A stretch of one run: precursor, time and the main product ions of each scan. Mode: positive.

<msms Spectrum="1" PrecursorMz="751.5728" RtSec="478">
<x>99.0819 115.1115 116.1146 117.0906 118.0941 173.1534 174.1574 175.1327 185.1350 231.1952 233.1759 356.7659 371.2358 427.3040 743.0589 743.5601 744.0460 751.5743</x>
<ab>2 15 4 18 3 24 2 7 2 8 6 2 2 2 4 3 3 100</ab>
</msms>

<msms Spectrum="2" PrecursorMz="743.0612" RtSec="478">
<x>115.1117 117.0901 159.1422 173.1536 231.1941 232.1983 233.1743 243.1762 269.7194 270.2217 289.2371 298.7434 327.7599 330.2382 414.8169 423.8305 425.3131 743.0591</x>
<ab>27 18 12 69 22 20 23 13 26 13 18 12 20 12 11 15 11 100</ab>
</msms>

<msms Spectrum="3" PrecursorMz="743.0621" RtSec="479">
<x>115.1119 117.0905 173.1532 175.1327 214.1558 231.1958 233.1740 269.7207 272.1938 289.2361 298.7405 327.7623 330.2442 347.2787 349.2556 356.7832 406.3239 743.0585</x>
<ab>30 17 36 17 6 30 11 11 11 10 23 10 8 10 6 11 7 100</ab>
</msms>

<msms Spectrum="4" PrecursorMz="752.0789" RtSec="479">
<x>115.0740 115.1107 117.0911 173.1540 174.1545 175.1324 193.1414 231.1936 233.1738 371.2422 429.2724 463.3588 485.3376 743.0617 743.5724 744.0680 746.0351 752.0740</x>
<ab>2 15 9 16 4 5 2 6 5 2 2 2 2 6 3 3 2 100</ab>
</msms>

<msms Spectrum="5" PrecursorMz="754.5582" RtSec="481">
<x>115.1112 117.0910 173.1528 233.1766 744.0682 751.5739 752.0762 752.5771 754.5527</x>
<ab>10 9 8 5 6 88 100 49 71</ab>
</msms>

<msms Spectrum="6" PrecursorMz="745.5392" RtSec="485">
<x>115.1115 117.0920 173.1534 174.1553 175.1350 214.1611 231.1955 233.1757 269.7151 289.2375 298.7386 301.2155 327.7619 347.2722 348.2810 743.0584 743.5583 745.5374</x>
<ab>18 30 57 14 14 10 29 23 24 13 13 11 13 11 10 100 61 35</ab>
</msms>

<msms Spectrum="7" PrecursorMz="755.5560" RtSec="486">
<x>115.1126 117.0912 173.1534 231.1954 745.5402 751.5698 752.0731 752.5757 753.0756 753.5776 754.0505 755.5537</x>
<ab>5 4 10 8 4 17 36 45 17 7 100 9</ab>
</msms>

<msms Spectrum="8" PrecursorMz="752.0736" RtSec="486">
<x>115.1108 117.0907 159.1353 173.1540 174.1600 175.1329 231.1939 233.1737 289.2353 291.2126 298.7365 365.1372 465.3462 487.3213 743.0608 743.5558 745.5258 752.0762</x>
<ab>7 9 2 15 2 6 3 4 3 3 2 2 2 2 6 4 5 100</ab>
</msms>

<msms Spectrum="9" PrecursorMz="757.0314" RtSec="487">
<x>115.1116 173.1537 753.0744 754.0505 754.5533 755.0535 757.0268</x>
<ab>6 8 6 100 98 55 37</ab>
</msms>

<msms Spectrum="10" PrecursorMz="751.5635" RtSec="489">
<x>115.1115 117.0901 173.1535 214.1538 231.1951 233.1750 241.1966 243.1764 269.7199 270.2194 272.1970 289.2372 298.7402 327.7602 347.2782 743.0582 743.5548 751.5730</x>
<ab>22 22 70 18 22 19 11 14 24 13 16 14 19 14 12 11 17 100</ab>
</msms>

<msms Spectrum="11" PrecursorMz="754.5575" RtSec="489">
<x>115.1118 117.0906 173.1533 174.1555 233.1725 743.0484 743.5604 744.0688 751.5726 752.0742 752.5778 754.5524</x>
<ab>12 7 13 4 5 6 4 5 100 94 47 62</ab>
</msms>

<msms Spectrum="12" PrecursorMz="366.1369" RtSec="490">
<x>243.1012 295.0060 311.1337 364.1608 366.1402</x>
<ab>13 11 14 11 100</ab>
</msms>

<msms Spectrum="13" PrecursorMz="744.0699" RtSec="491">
<x>115.1128 117.0908 173.1539 191.1597 214.1571 231.1930 233.1742 269.7203 272.1956 289.2353 298.7412 301.2184 327.7587 347.2801 356.7820 385.7986 414.8228 443.8469</x>
<ab>57 36 100 15 17 74 51 27 19 24 17 38 29 20 22 16 15 15</ab>
</msms>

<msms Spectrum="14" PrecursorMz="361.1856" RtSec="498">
<x>105.0337 107.9622 156.9477 162.9088 163.0741 164.0774 184.8862 256.9145</x>
<ab>13 5 7 7 100 18 6 7</ab>
</msms>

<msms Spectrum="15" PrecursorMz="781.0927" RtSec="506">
<x>115.1121 116.0792 117.0896 175.1328 185.1303 186.1298 226.9537 231.1979 233.1738 299.2380 311.2947 366.4023 379.3010 388.3335 413.2733 487.3142 557.6137 781.0925</x>
<ab>18 13 21 31 13 15 12 15 19 14 12 14 13 13 16 13 15 100</ab>
</msms>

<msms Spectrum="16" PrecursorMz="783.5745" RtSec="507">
<x>115.0789 115.1148 173.1519 175.1696 243.1800 365.1297 371.2422 377.2089 423.7566 429.3121 465.3461 546.4306 739.3058 780.6001 781.1012 781.5970 781.9551 783.5723</x>
<ab>7 7 22 8 8 11 9 8 7 8 7 8 8 50 100 43 12 88</ab>
</msms>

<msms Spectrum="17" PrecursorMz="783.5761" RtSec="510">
<x>115.1105 117.0913 173.1511 231.1960 289.2347 369.2650 371.2345 405.3142 487.3227 581.1052 679.4661 772.0781 780.5931 781.0938 781.5998 783.5764</x>
<ab>11 10 6 5 5 5 5 5 5 4 4 5 67 100 36 59</ab>
</msms>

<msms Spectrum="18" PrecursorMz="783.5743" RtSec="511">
<x>115.1091 117.0918 173.1537 231.1941 780.5922 781.0927 781.5959 783.5695</x>
<ab>6 7 17 4 85 100 44 60</ab>
</msms>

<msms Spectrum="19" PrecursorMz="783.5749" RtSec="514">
<x>115.1109 173.1527 175.1314 233.1747 780.5934 781.0943 781.5973 783.5718</x>
<ab>7 10 4 4 83 100 46 67</ab>
</msms>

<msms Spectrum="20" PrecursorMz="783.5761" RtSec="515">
<x>115.1123 117.0904 173.1542 780.5929 781.0948 781.5954 783.5724</x>
<ab>4 5 16 81 100 50 59</ab>
</msms>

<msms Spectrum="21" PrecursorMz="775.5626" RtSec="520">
<x>115.1121 117.0915 173.1540 174.1561 175.1319 231.1956 233.1755 269.7217 289.2361 291.2151 298.7397 299.2448 347.2808 772.0804 772.5807 773.0801 773.5786 775.5605</x>
<ab>31 40 61 12 10 39 14 10 14 11 25 10 21 78 100 34 20 16</ab>
</msms>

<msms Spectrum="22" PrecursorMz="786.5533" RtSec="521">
<x>115.1115 173.1537 429.2794 783.0711 783.5739 784.0739 784.5740 786.5511</x>
<ab>4 7 4 64 100 57 31 31</ab>
</msms>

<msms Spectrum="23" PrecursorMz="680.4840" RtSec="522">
<x>327.0760 328.0835 337.1052 338.1084 365.1363 366.1381 383.1381 384.1440 439.2011 440.2057 495.2635 496.2627 607.3882 608.3904 663.4520 664.4557 665.4594 677.5336</x>
<ab>21 9 23 20 47 17 7 12 20 11 12 9 15 9 100 36 11 10</ab>
</msms>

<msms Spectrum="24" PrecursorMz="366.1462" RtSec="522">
<x>107.9663 159.1144 173.0262 180.9181 244.1054 278.9050</x>
<ab>86 91 100 95 68 86</ab>
</msms>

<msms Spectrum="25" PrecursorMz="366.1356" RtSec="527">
<x>147.1185 151.0951 219.0328 223.0885 228.8716 233.0806 254.1177 305.1792 324.3266 347.3058 366.1382</x>
<ab>19 22 14 13 14 13 16 14 13 13 100</ab>
</msms>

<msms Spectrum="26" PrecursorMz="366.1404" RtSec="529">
<x>141.1132 175.1511 214.9677 225.0198 243.0992 366.1395</x>
<ab>9 8 10 8 7 100</ab>
</msms>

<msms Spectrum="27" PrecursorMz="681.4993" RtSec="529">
<x>251.0448 327.0772 328.0777 337.1083 338.1073 363.1754 365.1347 366.1343 383.1394 384.1444 385.1524 439.2038 495.2650 608.3945 663.4519 664.4570 665.4621 678.4661</x>
<ab>15 26 11 21 13 13 29 19 63 16 10 56 12 8 100 74 18 8</ab>
</msms>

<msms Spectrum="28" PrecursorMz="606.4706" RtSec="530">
<x>115.1124 117.0936 173.1537 173.1809 185.1331 298.7360 351.2150 365.1376 366.1308 423.3818 480.4091 597.9539 598.4539 598.9507 600.4305 600.9343 603.1512 606.4648</x>
<ab>15 12 8 6 6 7 8 12 7 9 7 23 15 9 10 12 7 100</ab>
</msms>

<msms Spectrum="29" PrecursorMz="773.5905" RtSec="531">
<x>115.1118 117.0907 173.1531 175.1309 231.1959 233.1742 269.7192 289.2380 291.2199 298.7362 299.2428 301.2084 327.7621 328.2655 349.2584 429.2797 772.0817 773.5861</x>
<ab>31 14 66 9 41 22 15 14 7 13 10 7 9 11 8 9 100 30</ab>
</msms>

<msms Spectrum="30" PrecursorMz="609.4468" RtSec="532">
<x>85.8970 117.0895 173.1516 233.1778 269.7117 365.1246 405.3331 529.3994 587.3521 597.9509 598.4554 598.9561 599.4477 600.4307 606.4647 606.9666 607.4690 609.4432</x>
<ab>9 17 21 9 10 12 9 11 9 36 12 28 14 27 100 78 31 78</ab>
</msms>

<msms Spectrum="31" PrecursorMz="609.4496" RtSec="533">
<x>173.1518 175.1328 231.2060 233.1739 243.1750 272.1973 386.2989 445.3103 597.9543 598.4457 598.9572 600.4336 600.9287 606.4644 606.9691 607.4661 607.7863 609.4464</x>
<ab>13 19 11 16 13 12 11 17 16 16 13 30 14 51 100 42 12 73</ab>
</msms>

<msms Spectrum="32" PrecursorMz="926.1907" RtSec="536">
<x>173.1554 175.1363 227.1844 231.1892 233.1770 248.1817 299.1520 300.2776 513.8548 580.4197 586.4418 788.5922 921.5149 921.9354 922.0106 923.0120 924.0103 926.1972</x>
<ab>10 6 6 7 9 7 6 6 7 7 6 7 6 7 100 50 22 58</ab>
</msms>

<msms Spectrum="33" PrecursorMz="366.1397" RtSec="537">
<x>129.9883 133.1016 163.0711 163.1524 193.8851 217.0760 239.8770 243.0981 283.1078 301.2774 305.2070 307.0576 366.1389</x>
<ab>13 10 8 8 8 10 8 20 8 8 9 9 100</ab>
</msms>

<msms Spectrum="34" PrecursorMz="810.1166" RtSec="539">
<x>115.1121 117.0924 173.1528 175.1275 217.1772 231.1965 239.2463 243.1801 277.9265 327.7551 373.2423 377.9663 421.7741 473.8424 527.9211 801.1088 806.0572 810.1149</x>
<ab>14 8 18 16 8 8 8 8 7 10 8 8 7 7 7 10 8 100</ab>
</msms>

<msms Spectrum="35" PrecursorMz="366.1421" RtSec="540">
<x>132.9893 243.0955 244.1024 279.1244 318.9284 366.1398</x>
<ab>9 11 8 7 7 100</ab>
</msms>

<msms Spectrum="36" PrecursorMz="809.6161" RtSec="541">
<x>101.0927 115.0746 115.1107 117.0908 135.0469 160.1394 173.1541 175.1321 214.1611 231.2000 241.1937 308.2259 337.1146 411.3295 675.8066 801.9611 807.5806 809.6125</x>
<ab>9 8 8 16 8 8 20 11 8 9 9 8 8 9 8 9 8 100</ab>
</msms>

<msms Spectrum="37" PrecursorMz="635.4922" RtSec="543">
<x>115.1139 175.1328 185.1330 219.1712 233.1730 283.2614 307.7480 330.7422 349.2525 614.6035 626.3829 626.9695 627.4782 627.9752 628.4796 629.4467 631.5786 635.4886</x>
<ab>19 6 7 6 15 11 8 8 8 8 6 39 21 15 8 9 6 100</ab>
</msms>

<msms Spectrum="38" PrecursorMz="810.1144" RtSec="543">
<x>99.0819 115.1117 117.0893 173.1533 174.1502 175.1359 203.1626 231.1905 233.1752 252.1882 273.1643 465.3421 576.8617 795.5476 801.1055 801.5981 802.0771 810.1158</x>
<ab>10 20 17 46 7 11 6 17 14 7 6 7 6 7 8 7 7 100</ab>
</msms>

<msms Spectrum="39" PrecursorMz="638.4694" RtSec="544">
<x>115.1116 173.1532 174.1559 269.7139 289.2424 299.2345 311.2174 356.7769 362.7540 626.9744 627.4760 627.9675 629.4432 629.9561 635.4892 635.9889 636.4911 638.4653</x>
<ab>12 6 8 13 9 9 8 10 6 17 17 7 9 7 99 100 50 86</ab>
</msms>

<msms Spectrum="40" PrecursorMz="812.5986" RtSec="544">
<x>115.1115 117.0889 173.1543 174.1553 175.1320 231.1942 232.1966 270.2180 291.2205 327.7678 347.2749 423.3228 809.6157 809.7620 810.1163 810.4911 810.6174 812.5934</x>
<ab>16 6 27 11 8 16 5 5 5 6 5 6 100 5 99 5 46 54</ab>
</msms>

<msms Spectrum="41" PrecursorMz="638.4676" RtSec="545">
<x>115.1122 117.0909 121.1086 173.1514 175.1381 231.1944 327.7661 626.9716 627.4763 627.9842 628.4819 629.4510 632.4534 635.4885 635.9915 636.0835 636.4909 638.4677</x>
<ab>10 10 4 10 8 5 4 13 13 6 4 15 4 100 51 6 50 60</ab>
</msms>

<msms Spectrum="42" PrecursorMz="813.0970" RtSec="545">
<x>115.1097 117.0903 118.0956 173.1533 175.1327 231.1965 233.1770 289.2350 298.7350 365.1359 802.1074 803.5803 809.6132 810.1131 810.2008 810.6165 811.1155 813.0933</x>
<ab>12 10 6 27 7 6 9 7 5 5 8 5 66 100 5 82 28 38</ab>
</msms>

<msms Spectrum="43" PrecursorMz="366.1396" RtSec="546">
<x>179.0911 243.1020 281.7347 348.3108 366.1393</x>
<ab>5 8 5 6 100</ab>
</msms>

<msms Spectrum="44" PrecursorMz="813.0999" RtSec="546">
<x>115.1128 117.0923 173.1536 175.1347 231.1907 809.6164 810.1172 810.6177 811.1212 813.1000</x>
<ab>10 8 17 4 4 66 100 65 18 34</ab>
</msms>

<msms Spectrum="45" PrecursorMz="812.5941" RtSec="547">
<x>115.1112 117.0914 173.1541 231.1945 802.6068 809.6156 810.1191 810.6170 812.5946</x>
<ab>8 8 15 5 5 93 100 58 63</ab>
</msms>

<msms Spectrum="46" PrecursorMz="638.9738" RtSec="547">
<x>173.1514 174.1568 231.1931 272.2009 273.1976 289.2406 359.2605 626.9692 627.4766 627.9790 629.9514 635.4908 635.9889 636.1445 636.4916 636.9866 637.4641 638.9708</x>
<ab>10 12 11 12 10 11 11 22 14 14 18 38 100 13 41 24 13 53</ab>
</msms>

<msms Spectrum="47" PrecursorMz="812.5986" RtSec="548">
<x>115.1118 117.0909 173.1539 233.1751 809.6163 810.1184 810.6207 812.5963</x>
<ab>12 8 14 5 100 93 69 87</ab>
</msms>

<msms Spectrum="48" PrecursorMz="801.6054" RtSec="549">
<x>115.1120 116.1208 117.0916 173.1534 175.1333 231.1970 233.1755 289.2376 299.2451 299.7475 313.0091 327.7568 356.7810 385.7990 406.3169 415.8300 531.3945 801.6024</x>
<ab>33 10 20 37 21 37 16 12 10 10 10 11 17 10 10 10 10 100</ab>
</msms>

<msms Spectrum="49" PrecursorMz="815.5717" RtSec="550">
<x>115.1139 157.1172 173.1513 231.1937 803.5739 811.6129 812.0951 812.5968 813.0967 813.5956 815.5739</x>
<ab>4 4 7 4 4 7 91 100 73 37 28</ab>
</msms>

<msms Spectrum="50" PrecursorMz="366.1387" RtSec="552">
<x>129.9846 141.1111 147.1404 243.1026 366.1393</x>
<ab>8 8 9 5 100</ab>
</msms>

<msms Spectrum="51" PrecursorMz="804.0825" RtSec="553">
<x>115.1114 117.0901 173.1525 175.1347 231.1934 233.1733 270.2158 289.2411 298.7376 299.2449 347.2741 388.2787 414.8277 600.4389 801.1010 801.6004 802.0983 804.0788</x>
<ab>44 32 54 23 33 23 11 12 19 13 14 14 12 11 100 75 45 35</ab>
</msms>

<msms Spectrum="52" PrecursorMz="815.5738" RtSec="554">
<x>115.1116 173.1520 812.0912 812.5931 813.0931 813.5960 815.5724</x>
<ab>5 6 68 100 55 20 19</ab>
</msms>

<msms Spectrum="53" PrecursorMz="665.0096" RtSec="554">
<x>117.0907 173.1549 231.1936 233.1733 256.9588 270.2310 291.2169 299.2329 361.2029 472.8697 554.3690 563.3697 584.4641 655.9983 656.9927 658.9850 659.4750 665.0082</x>
<ab>15 13 19 12 11 11 15 9 11 9 10 11 9 11 17 15 11 100</ab>
</msms>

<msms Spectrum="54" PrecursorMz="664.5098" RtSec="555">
<x>107.9664 115.1115 117.0936 173.1551 175.1301 231.1954 250.2029 289.2357 298.7349 337.1124 414.8207 488.8426 507.7795 655.9948 656.5074 658.4699 659.1448 664.5082</x>
<ab>5 9 7 14 7 8 5 5 11 5 5 6 6 13 12 13 6 100</ab>
</msms>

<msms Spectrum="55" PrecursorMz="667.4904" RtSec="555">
<x>115.1126 117.0905 118.0971 162.0344 173.1551 175.1337 231.1947 311.2083 316.1967 330.2313 365.1494 655.9976 656.4949 658.4697 664.5078 665.0087 665.5107 667.4837</x>
<ab>8 10 8 8 37 13 18 9 8 15 8 24 23 19 67 67 54 100</ab>
</msms>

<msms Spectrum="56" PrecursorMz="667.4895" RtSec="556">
<x>115.1112 116.1115 173.1520 174.1575 231.1933 233.1769 269.7155 289.2374 389.2531 655.9955 656.5015 656.9904 657.4996 658.4822 664.5108 665.0113 665.5151 667.4858</x>
<ab>18 7 15 8 10 16 8 9 6 13 7 7 6 20 89 100 65 70</ab>
</msms>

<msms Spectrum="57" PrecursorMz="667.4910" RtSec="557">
<x>115.1122 117.0925 159.1374 173.1559 231.1968 656.0023 656.5002 656.9968 658.4703 664.5115 665.0118 665.5148 667.4896</x>
<ab>8 6 4 22 4 12 10 7 4 86 97 48 100</ab>
</msms>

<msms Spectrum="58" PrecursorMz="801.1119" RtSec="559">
<x>115.1124 117.0911 173.1532 176.1362 231.1957 233.1767 269.7199 289.2407 291.2151 298.7403 365.7878 386.3006 472.8653 598.9578 617.9727 715.0495 717.5059 801.1023</x>
<ab>15 49 44 8 21 16 16 13 11 13 10 9 9 9 9 9 8 100</ab>
</msms>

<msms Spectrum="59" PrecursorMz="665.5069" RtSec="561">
<x>115.0744 115.1121 116.1135 118.0972 159.1409 173.1526 231.1971 243.9559 290.2409 324.8820 593.6136 656.0056 656.5078 657.0071 658.4501 663.4968 663.8208 665.5097</x>
<ab>19 36 19 20 19 44 25 19 22 19 25 41 50 28 31 30 31 100</ab>
</msms>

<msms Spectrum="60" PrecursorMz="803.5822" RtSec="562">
<x>115.1122 117.0907 159.1402 173.1525 175.1322 231.1973 233.1774 269.7218 289.2398 291.2167 298.7415 386.3101 388.2808 414.8206 443.8542 801.0994 801.6038 803.5776</x>
<ab>22 15 11 37 16 32 22 18 22 13 12 14 14 15 12 100 71 37</ab>
</msms>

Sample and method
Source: Homo sapiens
Acquired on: maXis
Study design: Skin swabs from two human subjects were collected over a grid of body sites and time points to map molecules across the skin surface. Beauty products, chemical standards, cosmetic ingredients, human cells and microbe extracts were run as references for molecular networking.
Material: skin swab
Data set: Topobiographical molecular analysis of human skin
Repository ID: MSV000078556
